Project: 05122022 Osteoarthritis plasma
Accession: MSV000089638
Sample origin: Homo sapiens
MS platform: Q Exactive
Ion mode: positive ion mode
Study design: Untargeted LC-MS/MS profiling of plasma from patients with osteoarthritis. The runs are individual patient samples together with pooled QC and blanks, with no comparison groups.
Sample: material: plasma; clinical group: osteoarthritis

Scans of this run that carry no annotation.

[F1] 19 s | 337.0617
strong (>30%): 337.062
medium (5-30%): 132.003 138.052 146.019 175.045 203.077 204.024 217.056 221.087 233.051 247.067 279.056
weak (<5%): 62.982 72.081 103.984 160.035 164.029 178.009 221.052 235.067 261.046 265.064

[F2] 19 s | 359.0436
strong (>30%): 269.049 359.044
medium (5-30%): 62.982 132.003 199.991 204.024 255.033 257.049 287.059 301.038
weak (<5%): 134.019 138.053 146.019 160.035 175.046 189.061 226.006 243.032 313.040 315.054

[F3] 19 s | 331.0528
strong (>30%): 225.055 243.065 287.055 331.052
medium (5-30%): 56.965 125.107 142.018 164.023 181.065 199.075 213.054 251.034 261.075 269.044 305.066
weak (<5%): 112.007 172.028 183.044 197.060 200.023 201.054 217.086

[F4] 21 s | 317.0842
strong (>30%): 317.086
medium (5-30%): 231.056 289.061
weak (<5%): 182.043 183.046 184.048 186.046 243.057 245.919 258.073 259.080 273.078 291.088

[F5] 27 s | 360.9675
strong (>30%): 233.056
medium (5-30%): 148.039 192.053 360.968
weak (<5%): 313.721 313.753

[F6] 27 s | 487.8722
strong (>30%): 233.056
medium (5-30%): 148.040 192.054 235.072 360.969
weak (<5%): 88.025 202.202

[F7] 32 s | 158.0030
strong (>30%): 97.008 106.992 125.003
medium (5-30%): 78.997 112.112
weak (<5%): 129.979 130.008

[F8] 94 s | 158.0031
strong (>30%): 97.008 106.992 125.003
medium (5-30%): 78.997
weak (<5%): 130.008 148.018 158.003

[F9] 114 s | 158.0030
strong (>30%): 97.008 106.992 125.003
medium (5-30%): 78.997
weak (<5%): 130.008

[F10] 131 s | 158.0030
strong (>30%): 97.008 106.992 125.003
medium (5-30%): 78.997
weak (<5%): 148.018 158.003

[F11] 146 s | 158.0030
strong (>30%): 97.008 106.992 125.003
medium (5-30%): 78.997
weak (<5%): 130.008 158.003

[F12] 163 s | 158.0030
strong (>30%): 97.008 106.992 125.003
medium (5-30%): 78.997
weak (<5%): 130.008 158.003

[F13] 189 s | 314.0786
strong (>30%): 156.077 314.080
medium (5-30%): 92.050 108.044 109.048 157.080 158.007 159.011 246.107

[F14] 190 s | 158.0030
strong (>30%): 97.008 106.992 125.003
medium (5-30%): 78.997
weak (<5%): 130.008 158.003

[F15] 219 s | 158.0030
strong (>30%): 97.008 106.992 125.003
medium (5-30%): 78.997
weak (<5%): 130.008

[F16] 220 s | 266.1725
strong (>30%): 266.173
medium (5-30%): 59.050 59.934 61.031 81.050 105.034

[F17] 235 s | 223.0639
strong (>30%): 223.064
medium (5-30%): 58.065 84.960 123.081 141.064 147.117 165.128 209.011

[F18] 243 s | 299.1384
strong (>30%): 299.140
medium (5-30%): 52.481 55.133 59.405 63.398 70.571 70.587 78.450 78.454 105.888 106.402 112.837 210.542 271.143

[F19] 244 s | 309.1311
strong (>30%): 309.132
medium (5-30%): 123.080
weak (<5%): 57.057 85.938 140.914 231.781 249.912 251.093 303.746

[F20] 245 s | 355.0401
strong (>30%): 115.032 116.036 117.028
medium (5-30%): 118.032 141.012 142.016 143.007 144.011 355.042

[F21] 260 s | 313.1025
strong (>30%): 269.112 313.102
medium (5-30%): 60.056 62.982 79.930 145.151 181.050

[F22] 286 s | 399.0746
strong (>30%): 105.033 149.060 179.001 197.012 267.055 371.082 399.074
medium (5-30%): 156.192 160.991 215.022 387.668
weak (<5%): 51.906 60.938

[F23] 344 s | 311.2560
strong (>30%): 311.256
medium (5-30%): 123.042 137.057 152.993 162.106 213.209 237.110 240.077 263.113

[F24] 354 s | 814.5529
strong (>30%): 255.232
medium (5-30%): 89.060 184.074
weak (<5%): 54.080 60.063 87.044 106.983 192.025 221.100 236.056 283.264 726.015 786.380

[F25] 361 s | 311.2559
strong (>30%): 311.256
medium (5-30%): 123.042 181.084 237.110
weak (<5%): 244.726
